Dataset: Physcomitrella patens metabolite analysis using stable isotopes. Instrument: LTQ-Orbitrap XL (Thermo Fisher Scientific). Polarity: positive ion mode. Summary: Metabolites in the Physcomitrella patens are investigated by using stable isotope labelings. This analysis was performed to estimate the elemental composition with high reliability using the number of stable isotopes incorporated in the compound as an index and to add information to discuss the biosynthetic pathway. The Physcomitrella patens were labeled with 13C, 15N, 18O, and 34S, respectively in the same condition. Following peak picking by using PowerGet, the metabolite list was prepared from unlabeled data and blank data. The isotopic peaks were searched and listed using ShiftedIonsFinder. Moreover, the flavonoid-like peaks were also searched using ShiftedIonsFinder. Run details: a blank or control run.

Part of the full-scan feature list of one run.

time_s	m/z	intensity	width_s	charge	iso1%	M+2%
34	178.009	3.1e4	44	-	-	-
34	116.524	2.0e4	124	-	-	-
34	149.956	2.0e4	45	-	-	-
34	186.953	1.9e4	10	1	21	-
36	184.961	5.9e4	58	-	-	-
38	158.961	5.6e5	17	-	-	-
38	132.004	1.2e5	28	1	5	-
38	271.087	2.0e4	70	-	-	-
41	303.884	4.3e4	45	-	-	-
41	232.980	3.6e4	68	-	-	-
43	186.956	8.4e5	31	1	5	1
43	201.008	1.6e5	24	1	7	-
43	113.964	7.4e4	44	-	-	-
43	156.966	4.0e4	33	-	-	-
43	147.970	3.6e4	60	-	-	-
46	242.035	4.4e4	70	-	-	-
55	199.988	3.0e5	63	-	-	-
58	158.003	1.5e5	10	-	-	-
60	154.119	2.0e4	12	-	-	-
60	197.993	1.9e4	73	-	-	-
67	172.977	9.9e4	17	1	4	-
67	214.004	2.0e4	15	-	-	-
77	158.003	1.3e5	22	-	-	-
87	132.004	7.4e4	45	-	-	-
92	171.149	8.2e4	98	-	-	-
92	154.119	2.7e4	7	-	-	-
99	199.975	1.3e5	18	1	3	9
99	195.088	9.3e4	81	-	-	-
99	154.119	7.1e4	20	1	4	-
99	262.172	5.1e4	20	1	6	-
107	141.959	2.0e5	23	-	-	-
112	182.985	4.2e5	23	-	-	-
112	294.264	4.4e4	224	-	-	-
112	156.966	3.0e4	35	-	-	-
112	287.889	2.8e4	81	-	-	-
112	252.217	2.8e4	258	-	-	-
117	143.040	2.4e4	141	-	-	-
120	154.990	5.7e4	15	-	-	-
122	182.985	4.0e5	12	-	-	-
122	158.003	1.0e5	25	-	-	-
122	113.964	6.2e4	33	-	-	-
122	145.035	3.9e4	110	-	-	-
122	156.966	3.4e4	10	-	-	-
129	132.004	6.2e4	91	-	-	-
129	171.035	2.0e4	159	-	-	-
137	122.964	3.2e4	225	-	-	-
142	110.020	1.3e5	44	-	-	-
142	113.964	7.0e4	19	1	3	-
142	173.030	6.9e4	113	-	-	-
142	130.008	2.8e4	161	-	-	-
144	158.961	7.6e5	47	-	-	-
144	182.985	3.9e5	89	-	-	-
144	141.959	1.8e5	34	-	-	-
144	147.971	2.2e4	97	-	-	-
146	156.966	4.7e4	19	-	-	-
149	271.087	1.8e4	135	1	16	-
154	110.020	9.6e4	17	-	-	-
156	158.961	7.6e5	12	-	-	-
156	199.975	6.8e4	36	-	-	-
158	154.990	6.0e4	36	1	4	-
158	130.966	2.8e4	123	-	-	-
161	158.961	8.1e5	19	-	-	-
161	110.020	1.0e5	10	-	-	-
170	141.959	1.8e5	22	-	-	-
170	259.050	4.0e4	138	1	10	-
170	200.991	2.3e4	141	-	-	-
173	110.020	1.2e5	17	-	-	-
175	141.959	1.6e5	12	-	-	-
175	303.884	2.1e4	146	-	-	-
178	201.984	2.8e4	123	-	-	-
178	197.993	2.7e4	133	-	-	-
178	159.962	2.1e4	141	-	-	-
183	201.008	1.4e5	114	1	7	-
185	158.961	9.2e5	34	1	3	-
185	199.988	4.2e5	116	-	-	-
185	158.003	1.3e5	65	-	-	-
185	113.964	6.6e4	34	-	-	-
185	156.966	5.6e4	36	-	-	-
185	171.993	4.4e4	133	-	-	-
185	242.035	4.1e4	135	-	-	-
185	195.993	3.6e4	122	-	-	-
199	156.966	5.0e4	22	-	-	-
204	236.939	2.3e4	159	-	-	-
209	141.959	1.7e5	29	-	-	-
209	171.149	1.2e5	87	-	-	-
209	110.020	1.1e5	31	-	-	-
209	176.972	4.4e4	151	-	-	-
209	191.972	2.0e4	162	-	-	-
211	158.961	7.8e5	46	-	-	-
211	204.967	4.6e4	152	-	-	-
211	217.998	3.7e4	146	-	-	-
211	172.977	3.4e4	77	-	-	-
214	158.003	1.3e5	36	-	-	-
214	113.964	5.8e4	92	-	-	-
214	232.998	1.7e4	115	-	-	-
221	171.149	1.2e5	22	-	-	-
223	156.966	4.3e4	22	-	-	-
226	227.983	1.5e5	165	1	7	-
226	132.004	4.5e4	78	-	-	-
228	182.985	3.5e5	29	-	-	-
228	141.959	1.6e5	7	-	-	-
228	158.003	1.3e5	55	-	-	-
228	110.020	1.0e5	59	-	-	-
230	184.961	3.6e4	180	-	-	-
233	186.956	5.6e5	31	1	4	-
240	234.947	1.7e4	63	-	-	-
243	171.149	1.2e5	12	-	-	-
250	158.961	5.1e5	54	-	-	-
253	182.985	3.2e5	15	-	-	-
271	141.959	2.2e5	10	-	-	-
271	436.342	8.9e4	508	-	-	-
271	208.191	2.5e4	311	-	-	-
271	135.102	1.8e4	28	-	-	-
276	195.088	1.6e5	182	-	-	-
281	182.985	3.7e5	23	-	-	-
284	158.003	1.1e5	41	-	-	-
284	125.986	3.1e4	44	-	-	-
294	158.961	2.0e5	21	-	-	-
307	141.959	3.2e5	42	-	-	-
307	324.217	2.4e4	406	-	-	-
312	135.945	2.0e4	128	-	-	-
320	163.940	2.6e4	107	-	-	-
325	195.993	1.9e4	42	-	-	-
333	186.956	2.5e5	26	-	-	-
336	182.985	2.7e5	29	-	-	-
346	195.088	1.6e5	55	-	-	-
359	141.959	3.3e5	50	-	-	-
362	118.943	2.8e4	118	-	-	-
365	141.959	3.0e5	10	-	-	-
370	171.149	9.4e4	50	-	-	-
370	158.003	6.6e4	82	-	-	-
373	182.985	2.8e5	21	-	-	-
391	250.051	1.9e4	81	-	-	-
393	141.959	3.2e5	13	-	-	-
396	360.150	2.2e4	10	-	-	-
396	233.980	1.8e4	143	1	17	-
409	191.954	4.7e4	118	-	-	-
409	209.964	3.7e4	118	-	-	-
414	134.118	3.7e4	10	-	-	-
417	202.180	2.8e4	8	-	-	-
419	223.980	5.6e4	68	1	4	-
419	177.956	2.5e4	27	-	-	-
422	172.977	3.9e5	30	1	4	-
422	371.316	3.8e4	1438	-	-	-
422	128.951	2.1e4	32	-	-	-
424	141.959	4.2e5	71	-	-	-
424	391.284	1.5e5	1205	-	-	-
424	186.956	1.1e5	20	-	-	-
424	214.004	5.9e4	30	1	8	-
424	163.977	3.5e4	55	-	-	-
424	139.963	3.1e4	486	-	-	-
424	164.030	1.7e4	45	-	-	-
427	182.985	4.5e5	131	1	3	-
427	190.029	2.0e4	37	-	-	-
429	163.133	5.6e4	471	1	10	-
432	171.149	1.2e5	32	-	-	-
432	392.288	4.0e4	1168	-	-	-
432	170.982	2.5e4	30	-	-	-
432	195.026	2.0e4	58	-	-	-
432	190.988	1.7e4	32	-	-	-
434	195.088	1.9e5	32	-	-	-
434	279.159	5.2e4	741	1	23	-
434	149.003	2.4e4	35	-	-	-
436	173.985	4.8e4	55	1	5	-
439	273.077	2.5e4	45	-	-	-
444	195.088	1.8e5	106	-	-	-
457	171.149	1.1e5	20	-	-	-
457	132.958	5.4e4	60	-	-	-
457	241.050	3.2e4	60	-	-	-
472	279.004	5.5e4	132	-	-	-
472	237.977	1.8e4	271	-	-	-
480	250.991	2.7e4	67	-	-	-
482	171.149	9.5e4	23	-	-	-
482	195.993	1.9e4	92	-	-	-
495	186.956	1.3e5	104	-	-	-
495	171.149	9.4e4	10	-	-	-
495	158.003	5.8e4	261	-	-	-
503	158.961	5.9e4	81	1	3	-
503	191.954	4.8e4	52	-	-	-
521	141.959	3.8e5	60	-	-	-
521	182.985	3.0e5	71	-	-	-
558	195.993	1.7e4	42	-	-	-
561	158.961	5.2e4	144	1	4	-
566	141.959	3.5e5	13	-	-	-
571	141.959	3.5e5	10	-	-	-
574	171.149	8.9e4	55	-	-	-
576	141.959	3.9e5	18	-	-	-
582	118.943	5.2e4	112	-	-	-
587	195.088	1.7e5	47	-	-	-
587	186.956	1.0e5	18	-	-	-
597	118.943	7.2e4	16	-	-	-
600	141.959	4.2e5	29	1	2	-
600	195.088	1.6e5	18	-	-	-
605	172.170	2.2e4	349	-	-	-
613	191.954	6.3e4	133	-	-	-
613	135.945	1.8e4	65	-	-	-
615	141.959	4.1e5	10	-	-	-
615	209.964	7.2e4	146	-	-	-
615	153.127	4.6e4	276	-	-	-
615	136.953	3.3e4	47	-	-	-
